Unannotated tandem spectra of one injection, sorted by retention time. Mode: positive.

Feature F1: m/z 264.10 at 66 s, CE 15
57.046(19); 108.976(25); 110.070(15); 110.074(19); 114.069(42); 121.041(19); 122.955(15); 132.078(19); 137.083(19); 138.067(26); 138.983(18); 144.078(34); 150.062(14); 153.022(15); 154.979(44); 159.087(14); 168.078(26); 179.893(13); 182.954(25); 182.976(100); 183.972(19); 184.971(54); 186.107(15); 190.999(42); 197.083(16); 198.089(20); 200.982(40); 202.084(16); 203.116(15); 204.932(20); 210.083(23); 218.993(66); 228.096(13); 233.923(13); 245.122(14); 246.103(14)

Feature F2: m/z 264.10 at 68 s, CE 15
68.062(13); 69.047(8); 72.056(25); 81.047(23); 84.057(25); 85.041(22); 96.057(17); 97.041(11); 108.057(14); 109.066(14); 110.073(31); 114.067(48); 115.037(12); 122.072(18); 126.067(22); 132.056(10); 132.078(84); 133.047(18); 138.068(24); 144.078(65); 146.071(13); 150.067(14); 152.083(8); 156.077(19); 162.072(17); 168.077(12); 174.066(10); 174.083(11); 174.088(27); 186.087(16); 198.088(10); 210.085(51); 211.088(11); 228.095(60); 246.105(100); 247.111(10)

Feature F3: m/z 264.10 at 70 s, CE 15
68.062(12); 69.045(12); 72.057(34); 81.046(19); 84.057(21); 85.041(17); 96.057(20); 108.057(28); 109.065(19); 110.073(37); 114.068(64); 115.052(10); 122.072(18); 126.067(26); 128.083(15); 132.057(12); 132.078(100); 133.063(9); 138.068(32); 144.078(56); 146.072(15); 150.067(15); 156.077(33); 162.072(18); 168.077(11); 174.065(10); 174.087(32); 186.086(20); 192.076(15); 198.085(10); 200.087(21); 210.085(76); 211.089(9); 228.095(73); 246.105(87); 247.106(13)

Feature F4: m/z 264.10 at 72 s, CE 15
68.062(11); 69.046(12); 72.057(35); 81.046(20); 84.057(19); 85.041(13); 96.057(25); 97.041(10); 108.057(15); 109.065(12); 110.073(36); 114.068(60); 120.057(9); 122.072(16); 126.068(23); 132.057(9); 132.078(100); 137.083(8); 138.067(28); 144.078(56); 146.073(14); 150.066(12); 156.077(31); 167.093(14); 168.077(12); 174.066(14); 174.087(33); 185.103(9); 186.087(14); 192.076(10); 210.085(74); 211.089(15); 228.096(71); 229.099(8); 246.105(90); 247.109(12)

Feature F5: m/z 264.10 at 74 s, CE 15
68.062(22); 69.046(13); 72.057(31); 81.046(20); 84.057(18); 85.041(13); 96.057(24); 97.040(12); 108.057(20); 109.065(16); 110.073(36); 114.067(72); 114.079(14); 120.057(12); 122.072(15); 126.068(26); 128.083(12); 132.057(13); 132.078(93); 138.067(30); 144.077(63); 146.073(19); 150.067(16); 156.077(31); 168.078(14); 174.065(12); 174.087(38); 180.078(10); 186.087(17); 192.076(18); 198.086(13); 210.086(84); 211.089(11); 228.095(74); 246.105(100); 247.108(15)

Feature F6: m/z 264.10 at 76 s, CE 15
68.061(13); 72.057(29); 81.046(17); 84.057(22); 85.041(23); 90.068(25); 96.057(26); 97.041(15); 108.057(22); 109.066(16); 110.073(24); 114.068(58); 114.079(33); 122.073(16); 123.068(18); 126.068(14); 128.083(12); 132.057(12); 132.078(100); 132.089(74); 134.094(13); 137.083(20); 138.067(28); 138.090(12); 144.078(57); 146.072(15); 150.066(14); 156.077(29); 167.093(27); 174.066(12); 174.088(19); 185.103(24); 186.087(18); 210.086(70); 228.096(70); 246.105(92)

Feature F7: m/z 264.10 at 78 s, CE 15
68.062(11); 72.057(20); 81.046(12); 84.057(16); 85.041(14); 90.068(18); 96.057(20); 104.084(11); 108.057(16); 110.073(24); 114.068(40); 114.079(22); 122.073(9); 123.068(17); 126.067(17); 128.083(8); 132.078(100); 132.089(71); 134.094(32); 137.083(15); 138.067(19); 138.091(11); 144.078(42); 146.072(9); 156.077(14); 167.093(28); 168.077(10); 174.087(15); 185.102(21); 186.087(15); 192.076(10); 210.086(54); 228.095(50); 245.120(12); 246.104(65); 247.107(11)

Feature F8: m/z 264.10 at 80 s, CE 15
69.046(9); 72.057(15); 81.046(11); 84.057(13); 85.041(12); 96.057(14); 97.041(8); 98.073(9); 104.083(11); 108.057(9); 110.073(19); 114.068(36); 114.079(11); 120.057(6); 122.073(11); 126.068(22); 132.078(100); 132.089(14); 133.082(7); 134.094(36); 138.068(14); 144.078(37); 146.073(8); 150.067(9); 156.078(13); 167.093(10); 168.077(8); 174.066(8); 174.087(14); 185.103(9); 186.087(8); 210.086(43); 228.096(42); 245.122(7); 246.104(60); 247.107(8)

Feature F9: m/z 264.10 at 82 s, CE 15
68.062(7); 69.046(8); 72.056(15); 84.057(12); 85.040(6); 86.072(7); 96.057(11); 97.042(6); 98.073(9); 104.083(10); 108.058(8); 109.066(8); 110.073(12); 114.068(34); 114.079(8); 122.072(7); 126.067(9); 128.083(8); 132.078(100); 133.081(6); 134.094(43); 138.067(14); 144.077(24); 146.071(7); 156.078(15); 168.077(6); 174.066(8); 174.087(12); 186.088(6); 192.076(6); 198.085(6); 207.083(6); 210.086(36); 228.096(23); 246.105(41); 247.109(7)

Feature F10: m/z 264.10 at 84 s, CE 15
57.045(8); 72.057(11); 73.041(6); 81.046(7); 84.056(8); 85.041(7); 86.075(6); 96.057(12); 97.041(5); 98.073(6); 104.084(18); 108.056(5); 110.073(18); 114.067(20); 114.079(6); 116.083(10); 126.068(8); 128.084(5); 132.078(100); 133.080(6); 134.082(6); 134.094(41); 138.067(5); 144.078(16); 146.071(6); 150.067(8); 156.077(11); 164.942(5); 168.077(9); 174.087(13); 186.087(9); 198.088(5); 207.082(12); 210.086(26); 228.095(19); 246.105(30)

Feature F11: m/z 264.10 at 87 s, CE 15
57.047(7); 68.062(8); 72.057(9); 73.040(6); 84.057(14); 85.041(7); 96.057(8); 97.040(7); 102.065(5); 104.083(16); 110.073(11); 114.067(21); 114.079(12); 115.050(5); 116.082(5); 120.057(6); 126.068(15); 128.084(7); 132.078(100); 133.082(6); 134.094(44); 138.067(15); 144.078(24); 146.071(8); 150.068(8); 156.079(10); 164.085(7); 167.093(6); 168.076(11); 174.087(16); 186.087(11); 192.078(10); 198.085(5); 210.085(30); 228.094(23); 246.105(31)

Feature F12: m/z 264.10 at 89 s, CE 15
68.062(11); 72.058(23); 81.045(14); 86.074(9); 104.084(26); 108.056(12); 109.064(10); 110.073(26); 111.057(10); 114.068(40); 114.080(27); 114.959(9); 126.067(21); 128.083(10); 132.077(100); 132.971(13); 134.093(42); 135.097(11); 138.067(21); 144.078(34); 146.092(11); 150.067(11); 154.085(10); 156.078(17); 164.941(26); 168.076(29); 174.088(14); 174.980(14); 186.086(15); 186.979(9); 204.097(14); 210.086(37); 228.096(25); 245.123(11); 246.105(55); 247.111(10)

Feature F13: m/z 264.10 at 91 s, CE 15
69.046(22); 72.057(19); 81.046(23); 84.056(18); 85.042(15); 96.058(39); 97.040(26); 110.073(37); 114.067(54); 114.079(17); 122.071(17); 126.066(28); 128.083(19); 129.086(17); 132.079(88); 132.090(16); 134.071(17); 134.094(49); 138.069(29); 144.078(36); 144.970(16); 150.067(17); 156.076(34); 164.943(21); 168.072(16); 173.972(27); 174.065(20); 174.981(42); 185.971(29); 186.086(19); 186.977(18); 192.077(19); 210.085(55); 228.095(40); 246.104(100); 247.957(21)

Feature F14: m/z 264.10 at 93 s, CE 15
69.047(23); 69.057(30); 72.056(31); 84.059(26); 85.042(36); 90.962(30); 110.072(32); 114.068(100); 115.052(33); 115.969(43); 126.066(54); 126.962(23); 128.977(30); 132.077(95); 132.971(55); 133.062(24); 134.093(46); 138.067(32); 144.077(42); 144.970(28); 146.074(35); 150.960(27); 164.942(64); 168.970(27); 169.976(42); 173.971(52); 174.086(23); 174.981(63); 175.981(27); 176.978(37); 185.970(37); 192.074(25); 210.087(44); 228.096(70); 229.948(36); 246.105(93)

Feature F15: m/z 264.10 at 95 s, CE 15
72.057(19); 85.043(14); 96.059(14); 97.040(23); 99.056(14); 114.068(39); 114.959(19); 122.072(20); 126.067(22); 126.959(19); 132.077(52); 132.971(26); 134.094(14); 138.067(20); 144.077(29); 144.971(40); 150.067(15); 150.984(45); 156.077(13); 162.983(15); 167.092(23); 168.969(21); 173.970(14); 174.063(13); 174.087(18); 174.979(100); 175.032(13); 185.972(13); 186.006(29); 186.979(39); 210.085(60); 228.093(23); 245.934(13); 245.991(14); 246.105(52); 247.959(64)

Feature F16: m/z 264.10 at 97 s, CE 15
68.063(24); 69.045(17); 72.056(17); 72.949(17); 84.057(26); 85.041(19); 90.960(30); 97.039(17); 108.971(25); 114.067(28); 114.080(27); 126.068(20); 127.967(28); 132.078(86); 132.970(59); 136.967(18); 138.065(28); 140.083(21); 140.977(30); 144.079(18); 144.972(24); 150.979(19); 156.077(25); 156.970(15); 158.986(18); 172.988(15); 173.983(16); 174.089(25); 174.981(100); 186.979(19); 208.017(17); 210.086(35); 228.093(22); 228.100(18); 246.106(58); 247.957(55)

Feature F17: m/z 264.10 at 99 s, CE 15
72.950(26); 80.062(13); 97.041(14); 110.073(21); 114.067(22); 114.081(19); 114.962(24); 124.052(14); 128.977(28); 132.076(20); 132.080(90); 132.971(73); 136.985(14); 138.069(23); 144.079(27); 150.961(25); 150.981(26); 157.977(16); 164.940(15); 168.967(16); 169.999(15); 173.970(25); 174.086(28); 174.981(100); 185.974(20); 186.980(82); 187.013(19); 187.983(16); 194.910(13); 200.103(13); 204.988(48); 210.085(15); 228.100(14); 236.005(15); 246.107(41); 247.961(43)

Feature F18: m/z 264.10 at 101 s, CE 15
72.950(20); 80.061(9); 83.025(13); 85.059(9); 96.056(15); 109.065(12); 110.074(15); 114.069(17); 114.960(25); 120.053(12); 126.066(16); 128.083(13); 132.077(19); 132.972(59); 138.067(11); 144.078(21); 145.019(25); 150.982(23); 156.076(17); 156.083(12); 158.987(11); 162.981(15); 164.082(11); 168.076(12); 174.980(100); 186.006(21); 186.981(9); 198.980(12); 204.986(17); 206.933(19); 228.094(15); 229.949(12); 246.103(27); 246.109(20); 247.110(12); 247.960(29)

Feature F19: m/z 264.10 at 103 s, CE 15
57.046(3); 69.046(5); 72.058(4); 73.041(5); 83.023(9); 84.058(3); 85.041(10); 86.074(8); 104.083(4); 114.067(8); 115.052(5); 116.084(13); 122.073(3); 128.083(5); 132.078(8); 132.969(6); 133.062(7); 133.079(3); 134.094(100); 146.094(5); 147.066(7); 150.980(3); 158.093(8); 174.087(6); 174.979(8); 186.980(5); 204.986(3); 207.083(14); 210.087(4); 219.087(3); 228.097(3); 230.116(3); 246.100(3); 246.106(8); 247.958(4); 248.112(3)

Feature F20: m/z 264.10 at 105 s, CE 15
55.029(2); 58.042(2); 69.046(4); 72.056(2); 73.040(2); 80.062(2); 83.023(8); 84.056(3); 86.073(7); 98.072(2); 104.083(6); 110.074(2); 114.068(4); 115.053(2); 116.084(14); 117.005(2); 122.072(2); 126.066(3); 128.083(4); 132.077(5); 132.970(3); 133.062(6); 134.093(100); 135.097(4); 138.068(2); 144.078(4); 147.065(10); 158.092(7); 174.064(2); 174.979(2); 176.097(2); 177.075(2); 207.083(16); 218.115(2); 230.112(6); 246.104(7)

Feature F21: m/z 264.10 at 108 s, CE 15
55.029(15); 69.058(16); 83.023(19); 90.960(27); 98.110(11); 104.082(11); 105.944(13); 114.067(16); 114.961(19); 115.965(10); 126.960(11); 128.972(11); 132.076(15); 132.081(18); 132.969(31); 133.978(12); 134.083(15); 134.093(50); 144.970(30); 146.987(16); 147.081(12); 157.019(18); 158.091(10); 167.095(11); 173.972(19); 174.161(12); 174.979(100); 176.092(23); 179.110(10); 186.979(46); 194.044(11); 196.956(12); 207.085(25); 228.096(33); 246.107(18); 247.958(12)

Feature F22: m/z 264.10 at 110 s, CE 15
72.057(33); 72.947(21); 81.067(23); 83.023(19); 96.056(22); 114.079(29); 114.961(61); 115.967(22); 126.067(27); 126.958(19); 132.077(32); 132.971(68); 134.085(81); 134.094(54); 144.079(44); 144.970(48); 149.086(23); 169.971(22); 170.986(26); 173.106(19); 173.968(27); 174.089(27); 174.160(19); 174.981(98); 175.089(22); 176.093(19); 182.091(21); 185.973(23); 186.981(56); 197.979(22); 202.071(25); 213.967(25); 219.090(19); 228.096(32); 246.106(37); 247.959(100)

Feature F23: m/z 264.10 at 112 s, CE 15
72.057(20); 72.948(19); 90.959(30); 108.972(16); 114.066(12); 114.960(17); 115.968(14); 126.066(23); 128.967(15); 128.976(13); 132.077(35); 132.971(35); 134.083(46); 136.099(15); 144.078(25); 144.969(38); 149.147(13); 150.981(19); 162.081(18); 164.943(32); 174.082(15); 174.090(20); 174.979(100); 176.093(28); 178.952(14); 180.078(15); 185.101(18); 186.979(24); 187.984(14); 197.994(15); 198.980(16); 201.105(13); 204.989(17); 211.156(13); 229.950(24); 246.104(61)

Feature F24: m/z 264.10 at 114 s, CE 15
83.023(13); 85.041(13); 108.057(12); 110.071(16); 114.067(10); 114.961(18); 123.959(9); 126.069(19); 126.959(10); 128.974(17); 132.078(27); 132.971(100); 134.082(12); 135.083(12); 144.969(41); 146.835(9); 146.988(12); 150.979(8); 156.105(9); 162.980(14); 164.941(11); 165.081(10); 168.968(16); 169.979(8); 174.088(13); 174.981(66); 176.928(15); 186.980(36); 194.945(14); 199.989(13); 200.103(9); 203.983(9); 204.986(9); 206.102(10); 247.958(8); 247.964(12)

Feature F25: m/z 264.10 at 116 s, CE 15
57.045(19); 85.040(22); 89.953(16); 114.066(17); 114.959(27); 116.976(26); 120.056(17); 128.998(24); 131.985(14); 132.972(100); 134.084(23); 135.066(14); 138.067(20); 144.970(34); 145.018(25); 146.074(15); 150.979(22); 150.984(24); 154.953(17); 160.098(23); 162.982(29); 163.029(17); 164.939(18); 172.077(17); 174.980(25); 182.132(16); 184.097(15); 186.975(14); 186.980(36); 197.242(16); 204.953(15); 229.949(21); 245.951(20); 246.100(21); 247.960(41); 248.111(22)

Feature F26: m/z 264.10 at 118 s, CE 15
72.056(19); 72.949(45); 83.061(28); 84.057(25); 86.071(23); 86.966(22); 114.065(20); 114.962(36); 115.078(20); 120.034(21); 126.960(38); 128.973(25); 128.977(43); 132.079(48); 132.970(66); 132.973(22); 134.904(26); 134.975(38); 134.986(25); 144.970(35); 147.065(25); 162.983(27); 164.938(26); 168.974(22); 174.980(97); 186.005(38); 186.981(100); 187.984(21); 190.997(25); 201.090(29); 211.088(21); 222.968(37); 222.995(26); 246.104(76); 247.961(38); 252.059(24)

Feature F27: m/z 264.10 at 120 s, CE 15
62.995(13); 72.057(16); 73.042(14); 75.078(14); 82.080(15); 84.057(14); 98.988(24); 102.067(24); 104.977(15); 114.066(22); 114.961(39); 116.976(21); 125.977(12); 126.961(48); 132.971(33); 144.969(26); 146.986(25); 147.031(13); 152.915(18); 156.080(19); 158.091(15); 164.938(26); 169.114(12); 169.976(16); 170.986(24); 173.977(24); 174.982(100); 175.984(24); 186.982(28); 187.927(12); 197.970(13); 202.883(17); 210.084(23); 246.105(16); 246.256(15); 248.113(12)

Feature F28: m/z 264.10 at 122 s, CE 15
72.950(25); 83.098(26); 84.058(25); 93.055(30); 96.054(24); 100.947(23); 109.059(23); 110.074(26); 112.054(35); 114.960(24); 116.090(23); 132.168(24); 132.967(68); 132.971(90); 133.019(24); 134.083(43); 144.078(23); 146.094(32); 156.076(39); 157.082(24); 163.072(23); 164.938(22); 167.089(21); 167.996(23); 170.921(37); 174.979(100); 174.985(30); 186.981(39); 194.935(37); 222.114(23); 228.097(22); 229.945(36); 245.945(23); 245.990(30); 246.106(32); 247.960(53)

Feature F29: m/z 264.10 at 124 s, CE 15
84.057(17); 90.962(19); 96.057(20); 97.022(13); 114.949(15); 114.964(18); 118.912(13); 132.970(97); 134.083(19); 136.073(17); 138.067(13); 140.977(15); 144.083(17); 146.075(21); 148.963(13); 150.977(14); 150.982(50); 157.020(20); 158.985(24); 162.140(17); 163.031(15); 164.941(15); 167.934(16); 173.972(18); 174.980(100); 180.950(13); 186.088(14); 186.979(21); 188.936(17); 198.983(25); 210.974(15); 225.900(14); 235.047(23); 247.960(51); 248.962(16); 250.189(16)

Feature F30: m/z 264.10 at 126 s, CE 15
66.055(27); 69.057(21); 72.950(51); 85.042(21); 90.958(31); 93.071(18); 98.074(27); 100.979(29); 103.052(19); 108.059(29); 114.973(16); 127.966(25); 128.081(25); 128.966(40); 128.981(19); 132.076(27); 132.970(48); 134.084(23); 144.969(47); 150.982(21); 156.076(19); 160.966(31); 161.015(22); 169.978(23); 174.982(100); 183.992(18); 186.974(17); 186.981(56); 198.084(22); 207.135(23); 210.084(18); 210.089(19); 216.088(27); 218.109(19); 246.109(26); 248.040(20)

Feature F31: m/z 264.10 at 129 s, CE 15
71.062(33); 84.972(25); 96.055(42); 101.035(28); 108.970(35); 114.961(91); 128.081(48); 132.971(90); 134.905(61); 137.082(27); 144.971(94); 149.968(35); 150.065(27); 157.022(27); 159.976(40); 160.932(30); 162.076(36); 162.981(53); 164.942(62); 170.924(45); 174.088(45); 174.983(100); 176.982(39); 178.073(27); 179.925(48); 184.093(43); 186.980(36); 193.931(42); 199.980(28); 204.988(58); 208.088(48); 219.964(30); 229.934(33); 246.102(39); 247.955(53); 247.963(43)

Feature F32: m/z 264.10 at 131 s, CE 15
69.058(42); 86.967(28); 108.057(26); 114.082(99); 114.963(50); 116.977(23); 120.968(31); 126.069(22); 128.965(28); 131.988(24); 132.970(100); 140.996(23); 144.075(35); 144.969(86); 148.981(30); 156.059(30); 164.943(53); 168.078(26); 168.967(30); 173.096(22); 173.102(29); 174.088(28); 174.979(94); 176.987(33); 177.931(29); 184.965(25); 186.974(33); 186.980(63); 188.934(34); 196.966(38); 198.940(27); 209.984(27); 216.120(40); 236.010(32); 249.150(33); 250.002(33)

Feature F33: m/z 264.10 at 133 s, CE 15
55.031(56); 69.048(26); 96.057(29); 103.052(20); 109.063(27); 109.088(22); 114.056(30); 120.972(19); 126.068(20); 127.051(33); 128.975(27); 131.972(21); 132.076(30); 132.971(48); 145.017(19); 146.986(22); 147.010(19); 150.923(23); 155.100(32); 155.987(22); 158.991(19); 160.073(23); 168.969(20); 174.979(100); 184.877(21); 186.978(61); 190.792(20); 198.962(22); 204.927(22); 204.993(36); 210.085(26); 211.762(30); 217.997(42); 228.097(26); 247.110(30); 247.960(48)

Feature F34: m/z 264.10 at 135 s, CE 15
81.043(25); 86.963(33); 98.074(34); 107.062(28); 114.069(46); 114.960(27); 116.980(24); 120.970(35); 128.973(24); 132.078(33); 132.093(44); 132.970(67); 134.094(72); 148.985(25); 150.982(57); 168.902(45); 171.098(35); 174.065(34); 174.973(29); 174.981(100); 174.988(26); 181.015(51); 182.004(25); 185.911(28); 186.005(25); 198.087(26); 204.974(38); 208.088(41); 210.086(31); 222.967(57); 223.018(33); 229.952(63); 236.009(26); 246.104(49); 247.955(58); 254.020(25)

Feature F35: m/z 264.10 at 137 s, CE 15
72.951(37); 79.009(33); 85.042(27); 97.042(42); 97.066(28); 98.072(28); 114.961(53); 115.960(28); 118.935(26); 128.083(33); 132.090(59); 132.970(47); 133.085(47); 149.146(38); 152.921(31); 156.079(53); 162.980(81); 164.941(68); 168.966(31); 174.085(27); 174.979(47); 174.983(40); 174.993(32); 177.942(38); 186.008(100); 186.888(29); 193.006(29); 203.939(26); 219.965(31); 221.100(69); 228.093(38); 229.947(39); 236.009(34); 248.107(40); 254.013(25); 254.023(27)

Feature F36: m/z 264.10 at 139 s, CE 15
69.057(27); 79.066(29); 90.962(61); 114.968(26); 115.071(23); 120.080(22); 131.016(43); 132.078(22); 133.974(21); 144.969(55); 152.082(25); 153.920(24); 163.083(40); 164.939(51); 165.010(21); 166.013(35); 167.998(37); 168.078(27); 170.923(39); 172.966(39); 181.049(32); 183.927(25); 185.974(49); 188.115(26); 188.933(49); 189.078(27); 195.089(33); 198.089(37); 200.139(21); 200.959(42); 225.001(25); 229.949(39); 243.989(22); 246.103(39); 247.961(100); 248.112(22)

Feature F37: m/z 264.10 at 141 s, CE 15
70.039(36); 98.965(40); 98.969(44); 109.042(31); 132.971(43); 133.080(39); 133.979(65); 136.101(75); 136.944(100); 137.145(77); 144.075(48); 145.023(43); 146.975(46); 148.889(39); 150.960(43); 150.979(67); 157.964(34); 169.930(36); 170.923(36); 173.969(42); 173.973(33); 174.086(31); 174.978(52); 174.984(68); 175.033(33); 175.980(38); 177.992(36); 179.961(36); 186.979(67); 187.926(39); 194.937(39); 195.939(34); 204.016(52); 206.937(72); 247.958(99); 247.964(67)

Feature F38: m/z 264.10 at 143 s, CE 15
55.066(19); 57.046(20); 86.109(21); 90.962(100); 97.042(45); 102.068(19); 108.056(40); 110.990(19); 132.079(54); 132.982(26); 134.972(25); 140.977(24); 147.984(18); 152.919(34); 157.094(42); 164.928(26); 164.941(42); 164.962(20); 170.093(18); 170.931(19); 175.031(31); 176.091(19); 186.977(25); 189.078(34); 192.077(20); 200.137(22); 208.016(46); 210.086(29); 212.128(40); 227.961(19); 228.095(20); 228.949(23); 235.024(29); 246.101(43); 247.957(35); 247.967(28)

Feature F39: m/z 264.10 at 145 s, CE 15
69.058(73); 82.953(47); 85.041(55); 90.991(40); 98.073(67); 106.976(66); 108.059(80); 114.961(100); 121.023(53); 125.975(51); 131.071(40); 132.080(44); 132.970(91); 133.080(40); 143.015(78); 144.975(57); 150.067(55); 151.906(38); 171.019(60); 174.068(66); 174.980(81); 180.879(62); 187.926(38); 198.075(38); 198.980(40); 202.110(40); 206.923(40); 208.020(49); 210.102(40); 218.102(53); 218.952(44); 224.910(38); 227.938(51); 229.952(57); 236.063(49); 247.961(84)

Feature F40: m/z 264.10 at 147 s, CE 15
55.066(17); 84.950(17); 93.085(22); 114.961(25); 120.972(16); 126.068(21); 132.971(20); 137.111(25); 147.004(21); 148.066(18); 150.001(18); 150.981(28); 154.813(17); 160.992(29); 163.101(15); 164.933(17); 173.985(29); 174.980(35); 175.930(17); 177.065(37); 177.946(15); 179.104(18); 185.914(26); 186.005(25); 188.937(25); 189.018(25); 198.051(17); 202.002(23); 210.086(16); 211.085(21); 212.924(21); 222.964(24); 226.959(16); 240.991(24); 247.122(17); 247.959(100)

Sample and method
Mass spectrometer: Waters SYNAPT G2-S
